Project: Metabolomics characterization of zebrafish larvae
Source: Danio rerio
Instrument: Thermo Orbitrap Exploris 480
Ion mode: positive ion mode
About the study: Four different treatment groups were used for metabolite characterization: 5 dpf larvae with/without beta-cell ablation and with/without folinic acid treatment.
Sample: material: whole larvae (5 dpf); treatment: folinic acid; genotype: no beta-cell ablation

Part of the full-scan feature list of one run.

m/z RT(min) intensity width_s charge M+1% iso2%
781.739 9.23 1.1e5 7 - - -
849.700 9.23 9.0e4 7 - - -
518.809 9.23 8.8e4 7 - - -
709.742 9.23 8.5e4 3 - - -
112.896 9.23 8.3e4 8 - - -
104.071 9.23 7.1e4 16 - - -
140.082 9.25 1.8e5 5 - - -
125.090 9.25 1.4e5 3 - - -
85.040 9.25 9.3e4 3 - - -
72.068 9.25 8.3e4 7 - - -
111.079 9.25 8.1e4 5 - - -
137.082 9.25 7.2e4 7 - - -
320.858 9.25 7.0e4 6 - - -
94.045 9.26 7.5e4 19 - - -
197.103 9.27 3.1e5 19 - - -
179.093 9.27 3.0e5 5 - - -
99.055 9.27 1.7e5 12 - - -
348.785 9.27 7.5e4 12 - - -
138.919 9.29 8.8e4 10 - - -
202.108 9.29 7.9e4 3 - - -
330.819 9.31 1.4e5 13 - - -
177.879 9.31 1.2e5 20 - - -
274.852 9.31 1.2e5 21 - - -
278.952 9.33 2.5e5 23 - - -
196.119 9.35 1.9e5 20 - - -
250.153 9.37 4.1e5 10 - - -
356.855 9.38 2.3e5 5 - - -
454.833 9.38 1.3e5 6 - - -
358.854 9.38 7.3e4 4 - - -
156.042 9.39 5.0e5 10 1 5 7
212.197 9.39 4.9e5 17 - - -
274.910 9.39 4.8e5 5 - - -
594.878 9.39 1.3e5 3 - - -
276.908 9.39 1.2e5 4 - - -
260.894 9.39 1.1e5 4 - - -
314.845 9.39 8.8e4 4 - - -
580.861 9.39 7.4e4 3 - - -
536.836 9.39 7.3e4 3 - - -
204.928 9.40 6.8e5 6 1 4 14
496.901 9.40 3.6e5 4 1 7 26
